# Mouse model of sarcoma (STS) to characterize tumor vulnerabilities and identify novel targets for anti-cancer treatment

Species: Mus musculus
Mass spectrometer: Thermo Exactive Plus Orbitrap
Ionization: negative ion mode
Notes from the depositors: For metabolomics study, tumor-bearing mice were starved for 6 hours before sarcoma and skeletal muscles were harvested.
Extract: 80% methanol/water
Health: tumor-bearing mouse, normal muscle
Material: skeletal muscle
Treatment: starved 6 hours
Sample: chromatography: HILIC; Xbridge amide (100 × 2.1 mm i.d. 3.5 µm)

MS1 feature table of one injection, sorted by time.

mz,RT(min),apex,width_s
146.054,3.79,8.5e3,16
217.119,3.81,2.1e5,18
179.056,3.81,8.6e4,28
139.001,3.81,6.8e4,22
121.029,3.81,5.8e4,14
91.040,3.81,4.0e4,17
135.990,3.81,3.6e4,53
96.970,3.81,2.6e4,45
215.067,3.81,2.6e4,15
342.568,3.81,2.4e4,18
73.032,3.81,2.3e4,10
107.987,3.81,2.1e4,63
819.591,3.81,2.0e4,12
204.034,3.81,1.8e4,16
495.119,3.81,1.6e4,18
131.046,3.81,1.5e4,8
841.546,3.81,1.2e4,14
132.996,3.81,1.2e4,14
117.030,3.81,1.1e4,6
93.035,3.81,1.1e4,67
113.061,3.81,1.0e4,25
353.343,3.81,8.2e3,22
205.065,3.83,1.2e4,9
135.025,3.85,2.9e4,8
97.030,3.85,8.5e3,16
138.971,3.85,8.2e3,17
284.089,3.88,2.2e5,15
189.058,3.88,1.1e5,22
235.063,3.88,3.1e4,15
188.061,3.88,3.0e4,13
152.047,3.88,2.5e4,14
338.110,3.88,1.7e4,14
126.056,3.88,1.3e4,22
191.073,3.88,1.0e4,7
88.049,3.88,9.0e3,57
77.970,3.88,8.2e3,38
76.970,3.90,9.7e4,15
155.002,3.90,9.3e4,36
165.041,3.90,8.0e4,66
788.552,3.90,7.3e4,26
125.929,3.90,3.3e4,187
777.581,3.90,2.9e4,21
106.041,3.90,2.1e4,98
238.050,3.90,2.0e4,13
235.076,3.90,1.7e4,14
152.083,3.90,1.6e4,19
840.543,3.90,1.6e4,22
96.067,3.90,1.4e4,24
117.929,3.90,1.4e4,49
791.595,3.90,1.1e4,24
135.945,3.90,1.1e4,49
298.106,3.90,1.0e4,14
744.500,3.90,8.9e3,14
196.994,3.90,8.0e3,51
814.564,3.92,2.4e5,33
167.021,3.92,1.9e5,20
770.518,3.92,3.9e4,29
763.564,3.92,3.9e4,26
876.582,3.92,1.4e4,29
111.000,3.92,8.4e3,112
737.540,3.92,7.8e3,20
92.025,3.94,1.4e5,17
136.028,3.94,7.0e4,17
135.036,3.94,3.5e4,18
187.109,3.94,3.3e4,83
196.029,3.94,3.1e4,20
84.623,3.94,2.1e4,13
816.538,3.94,1.7e4,29
135.038,3.94,1.5e4,12
267.099,3.94,1.4e4,28
688.546,3.94,1.3e4,20
89.052,3.94,1.2e4,27
267.072,3.94,8.9e3,31
135.036,3.96,3.0e4,18
217.034,3.96,8.5e3,14
135.026,4.01,4.4e4,15
83.025,4.01,1.9e4,67
837.604,4.01,1.0e4,11
112.040,4.01,1.0e4,33
141.092,4.01,7.8e3,13
762.590,4.03,2.9e5,26
113.055,4.03,1.8e5,7
333.094,4.03,9.3e4,17
145.051,4.03,6.7e4,16
95.025,4.03,3.3e4,187
687.542,4.03,2.7e4,25
157.013,4.03,2.5e4,16
95.980,4.03,2.3e4,77
306.058,4.03,1.8e4,18
96.977,4.03,1.7e4,69
467.328,4.03,1.2e4,7
164.035,4.03,1.0e4,51
94.030,4.03,9.0e3,47
379.101,4.03,8.8e3,12
348.088,4.03,8.4e3,17
112.047,4.05,3.0e4,7
195.087,4.05,2.1e4,30
112.045,4.05,1.2e4,16
122.025,4.10,1.6e4,21
82.030,4.10,1.3e4,20
154.947,4.10,1.0e4,30
119.017,4.12,2.5e5,178
131.035,4.12,1.8e5,55
279.039,4.12,1.6e5,17
303.084,4.12,1.2e5,17
110.025,4.12,1.0e5,17
200.057,4.12,9.9e4,17
152.035,4.12,4.2e4,18
135.066,4.12,2.8e4,26
787.601,4.12,2.7e4,20
140.035,4.12,2.5e4,17
115.021,4.12,2.0e4,48
842.558,4.12,1.7e4,30
372.105,4.12,1.4e4,16
298.275,4.12,1.3e4,13
325.066,4.12,1.2e4,17
175.021,4.12,1.2e4,15
361.089,4.12,1.2e4,17
112.064,4.12,1.1e4,16
121.014,4.12,9.8e3,7
112.091,4.12,8.6e3,13
358.297,4.14,4.5e4,12
177.040,4.14,4.3e4,44
244.060,4.14,2.4e4,18
344.281,4.14,1.9e4,9
120.017,4.14,1.4e4,80
112.041,4.14,1.2e4,11
112.055,4.16,4.1e4,18
243.057,4.16,4.1e4,17
764.600,4.16,1.3e4,33
289.068,4.16,9.2e3,16
124.040,4.16,9.1e3,22
202.072,4.18,3.7e4,26
867.561,4.18,3.3e4,32
826.564,4.18,2.8e4,24
96.179,4.18,1.7e4,8
852.581,4.18,1.5e4,37
155.002,4.21,8.7e4,23
113.049,4.21,7.4e4,20
256.094,4.21,2.6e4,22
172.958,4.21,2.2e4,77
137.047,4.21,9.9e3,13
110.036,4.23,2.7e4,22
153.030,4.23,2.4e4,25
123.056,4.23,1.8e4,182
162.042,4.23,1.7e4,30
187.134,4.23,1.4e4,15
248.973,4.23,1.0e4,147
157.037,4.25,2.0e5,4
326.111,4.25,2.0e5,17
71.014,4.25,6.0e4,55
866.556,4.25,3.7e4,14
239.060,4.25,3.3e4,36
179.038,4.25,1.9e4,178
267.109,4.25,1.8e4,20
258.055,4.25,1.6e4,18
827.567,4.25,1.3e4,26
120.020,4.25,1.3e4,85
788.604,4.25,1.1e4,26
720.358,4.25,8.4e3,65
251.079,4.27,2.9e5,23
266.090,4.27,1.1e5,17
108.020,4.27,3.8e4,20
211.040,4.27,2.5e4,39
840.543,4.27,1.8e4,16
894.590,4.27,1.2e4,35
237.088,4.27,1.0e4,37
853.585,4.27,8.5e3,27
152.023,4.29,5.9e4,20
790.535,4.29,1.3e4,17
803.568,4.29,9.0e3,28
302.067,4.32,8.9e3,18
204.051,4.32,8.0e3,38
158.034,4.36,6.9e4,5
151.021,4.36,3.3e4,16
163.072,4.36,8.5e3,20
164.058,4.38,1.1e5,19
111.009,4.38,7.8e4,46
223.028,4.38,2.2e4,31
84.009,4.38,1.4e4,22
124.052,4.38,9.9e3,37
247.082,4.38,8.8e3,18
157.042,4.43,2.9e4,16
151.034,4.45,1.7e4,16
139.985,4.47,1.5e5,35
140.010,4.47,1.3e5,16
158.034,4.47,1.0e5,12
96.067,4.47,6.1e4,31
337.063,4.47,5.8e4,13
239.040,4.47,5.5e4,18
96.179,4.47,2.4e4,27
281.055,4.47,2.1e4,18
155.046,4.47,1.6e4,24
71.025,4.47,1.5e4,16
179.019,4.47,1.4e4,18
193.013,4.47,1.3e4,16
188.056,4.47,1.1e4,35
823.447,4.47,9.6e3,56
372.197,4.49,2.7e5,7
762.513,4.49,1.8e5,41
